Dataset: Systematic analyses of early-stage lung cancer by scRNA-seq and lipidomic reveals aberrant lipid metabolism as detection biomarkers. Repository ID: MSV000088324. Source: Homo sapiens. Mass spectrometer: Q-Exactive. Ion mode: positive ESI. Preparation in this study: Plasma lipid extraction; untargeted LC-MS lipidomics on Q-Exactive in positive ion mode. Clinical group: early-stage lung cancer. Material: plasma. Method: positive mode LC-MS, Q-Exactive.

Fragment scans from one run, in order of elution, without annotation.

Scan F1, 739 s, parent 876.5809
86.097 21
125.000 11
146.982 2
184.074 100
185.077 4
876.594 4

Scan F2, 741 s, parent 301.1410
64.061 4
91.930 7
102.092 10
106.066 25
301.143 100

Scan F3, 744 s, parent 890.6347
86.097 19
91.930 2
125.000 11
184.074 100
185.077 4
832.590 10
833.588 3

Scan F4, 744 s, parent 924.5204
86.097 20
125.000 10
184.074 100
185.077 6
924.528 11

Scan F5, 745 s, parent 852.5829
60.082 3
86.097 19
125.000 10
184.074 100
185.077 3
852.591 8

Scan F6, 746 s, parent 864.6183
60.082 2
86.097 14
125.000 8
184.074 100
185.077 3
806.569 17
807.574 4

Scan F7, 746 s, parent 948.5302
86.097 20
91.933 2
125.000 11
184.074 100
185.077 4
948.535 8

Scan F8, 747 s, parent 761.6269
60.082 3
86.097 18
87.100 2
125.000 9
184.074 100
185.077 13
186.078 6
703.574 6

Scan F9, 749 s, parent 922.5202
86.097 19
125.000 12
184.074 100
185.077 3
922.527 12

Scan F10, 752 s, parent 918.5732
86.097 21
104.108 3
125.000 13
184.074 100
185.078 4
918.579 9

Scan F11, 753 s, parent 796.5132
59.050 4
60.082 4
71.073 3
86.097 29
91.934 2
125.000 9
162.956 8
184.074 100
185.077 4
198.089 12
737.452 5

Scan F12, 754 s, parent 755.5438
60.082 4
86.097 20
104.107 4
125.000 11
184.074 100
185.077 2
737.536 9
738.539 2
755.539 2

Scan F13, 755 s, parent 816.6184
60.082 3
86.097 13
125.000 6
184.074 100
185.077 3
758.570 14
759.573 3

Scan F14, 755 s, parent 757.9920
60.082 4
86.097 18
125.000 11
184.074 100

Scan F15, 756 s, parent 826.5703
60.082 4
86.097 17
125.000 9
184.074 100
185.077 3
826.572 11

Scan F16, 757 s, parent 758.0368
60.082 4
86.097 20
125.000 11
184.074 100

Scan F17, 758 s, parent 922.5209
86.097 20
125.000 11
184.074 100
185.077 2
922.527 16

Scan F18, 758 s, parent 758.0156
60.082 3
86.097 18
125.000 10
184.074 100

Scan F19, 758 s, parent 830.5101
60.082 4
86.097 23
125.000 11
146.982 4
184.074 100
185.077 4

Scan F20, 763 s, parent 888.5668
86.097 19
91.930 4
125.000 8
184.074 100
830.525 11
831.524 5

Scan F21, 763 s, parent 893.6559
86.097 19
125.000 10
184.074 100
185.077 6
834.601 5
835.605 4

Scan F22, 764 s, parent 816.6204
60.082 3
86.097 16
125.000 9
184.074 100
185.078 2
758.570 15
759.571 4

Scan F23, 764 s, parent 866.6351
60.082 3
86.097 17
125.000 8
184.074 100
185.077 3
808.585 15
809.587 5

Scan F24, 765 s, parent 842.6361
60.082 3
86.097 15
125.000 8
184.074 100
185.078 3
784.585 14
785.587 5

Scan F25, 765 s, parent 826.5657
60.082 3
86.097 19
91.929 2
125.000 10
184.074 100
185.077 6
767.573 3
826.572 6

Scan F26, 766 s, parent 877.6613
86.097 18
125.000 11
184.074 100
185.077 5
818.605 2

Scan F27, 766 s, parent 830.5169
60.082 3
86.097 22
125.000 12
146.982 3
184.074 100
185.077 3
830.523 10

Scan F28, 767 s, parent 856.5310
60.082 4
71.074 2
86.097 20
125.000 11
184.074 100
185.077 6
856.536 6

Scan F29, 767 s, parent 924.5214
86.097 21
91.934 3
125.000 12
184.074 100
185.077 5
924.524 12

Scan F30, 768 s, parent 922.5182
86.097 15
125.000 10
184.074 100
185.077 4
922.522 13

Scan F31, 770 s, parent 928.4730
86.097 23
91.928 3
91.935 3
125.000 13
184.074 100
185.077 5
928.473 10

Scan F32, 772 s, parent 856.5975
60.082 3
67.055 2
71.074 3
86.097 31
125.000 11
146.982 15
184.074 100
185.077 6
673.518 8
797.502 4

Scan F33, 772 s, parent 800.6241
60.082 3
86.097 19
91.932 3
125.000 11
146.982 2
184.074 100
185.077 7
520.341 3
742.573 7

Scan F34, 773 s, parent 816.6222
60.082 3
86.097 16
125.000 8
184.074 100
185.077 2
758.570 21
759.575 5

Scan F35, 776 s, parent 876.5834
71.074 2
86.097 28
91.929 6
91.935 3
95.086 2
125.000 10
146.982 18
184.074 100
657.544 9
658.551 2
817.507 4
876.591 11

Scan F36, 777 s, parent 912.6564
86.097 20
91.933 7
125.000 8
184.074 100
854.605 18
855.602 5

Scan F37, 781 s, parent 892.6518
86.097 17
125.000 9
184.074 100
185.077 2
834.602 18
835.605 5

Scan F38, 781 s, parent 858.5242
60.082 4
86.097 23
125.000 11
146.982 6
184.074 100
185.077 8

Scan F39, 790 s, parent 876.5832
67.055 3
81.071 3
86.097 31
91.929 14
91.935 7
95.086 3
104.107 2
125.000 9
146.982 25
184.074 100
185.078 4
235.895 2
433.470 2
461.441 2
470.719 2
488.271 2
603.530 4
625.515 8
626.522 3
808.584 20
809.578 8

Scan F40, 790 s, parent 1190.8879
86.097 29
95.086 4
98.985 4
125.000 11
146.982 28
184.074 100
185.078 7
603.537 5
625.518 10
626.524 3
749.514 5
782.565 4
783.568 3
786.603 14
787.608 7
808.584 22
809.587 15
810.591 5

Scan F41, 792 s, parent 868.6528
86.097 16
125.000 8
184.074 100
185.077 2
810.601 16
811.603 4

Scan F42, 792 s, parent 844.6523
60.082 4
86.097 16
125.000 9
184.074 100
185.077 2
786.601 13
787.604 4

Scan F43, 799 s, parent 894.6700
86.097 18
91.930 3
125.000 10
184.074 100
185.078 3
836.617 16
837.621 5

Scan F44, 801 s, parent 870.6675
86.097 17
125.000 9
184.074 100
185.077 3
812.617 13
813.623 3

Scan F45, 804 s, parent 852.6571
60.082 4
86.097 22
91.931 7
125.000 11
146.983 4
184.074 100
185.078 5
794.607 12

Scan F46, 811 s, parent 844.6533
60.082 3
86.097 14
125.000 6
184.074 100
786.602 17
787.606 4

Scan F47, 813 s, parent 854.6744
60.082 3
86.097 16
91.933 3
125.000 9
184.074 100
185.077 5
796.625 13
797.625 5

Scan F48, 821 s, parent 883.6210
86.097 21
125.000 13
184.074 100
185.077 5
883.618 4

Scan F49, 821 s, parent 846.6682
60.082 3
86.097 14
125.000 7
184.074 100
185.077 5
787.604 2
788.616 12
789.620 4

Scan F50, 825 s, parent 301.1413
91.933 5
102.092 3
106.066 7
110.910 1
111.901 1
221.001 1
301.142 100

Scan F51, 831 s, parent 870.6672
86.097 22
91.932 3
104.107 2
125.000 12
146.982 3
184.074 100
185.077 6
812.616 12
813.622 4

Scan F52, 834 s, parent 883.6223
86.097 24
91.928 8
91.934 10
125.000 12
146.982 3
184.074 100
883.621 4

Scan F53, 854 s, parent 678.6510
59.061 100
91.928 12
91.935 10
130.140 2
188.897 2
315.227 2
392.265 2
411.401 2

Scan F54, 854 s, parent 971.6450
69.071 4
71.074 6
86.097 36
91.932 7
95.086 4
107.087 5
146.982 38
515.386 6
652.600 56
653.604 24
761.530 8
776.590 7
835.668 100
836.666 19

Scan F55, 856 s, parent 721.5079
59.061 100
86.097 4
91.928 3
91.934 6
184.074 30

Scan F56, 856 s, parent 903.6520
71.074 3
81.070 4
86.097 62
87.101 3
91.931 24
95.086 4
104.108 4
109.101 3
125.000 5
146.982 36
162.958 3
184.074 100
185.077 4
443.672 3
612.611 4
652.602 65
653.607 17
776.588 15
835.667 89
836.669 23

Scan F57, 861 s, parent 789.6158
60.082 3
86.097 16
125.000 8
184.074 100
185.077 13
186.078 3

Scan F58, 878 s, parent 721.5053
59.061 100
88.113 2
91.931 12
184.073 9

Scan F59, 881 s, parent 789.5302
59.061 2
60.082 4
86.097 17
87.100 2
91.932 3
125.000 10
184.074 100
185.077 11
186.078 3
367.335 3
385.347 4
753.559 3

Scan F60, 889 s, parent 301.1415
91.933 6
106.066 6
301.142 100

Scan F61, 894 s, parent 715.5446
59.061 3
71.952 3
73.029 9
81.071 3
85.102 2
90.977 19
91.930 2
95.086 4
138.853 2
324.188 2
369.351 7
442.498 2
603.165 2
647.447 3
647.558 100
648.563 25

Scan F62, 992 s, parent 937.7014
67.055 3
71.086 3
80.949 100
81.071 8
83.086 2
85.102 2
91.930 9
95.086 4
180.870 2
184.073 4
264.269 3
420.703 2
510.477 2
853.721 4
879.570 2
879.741 70
880.739 23
937.698 4

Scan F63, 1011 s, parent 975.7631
88.113 100
89.116 17
91.929 4
102.128 4
116.082 4
907.776 20
908.778 4
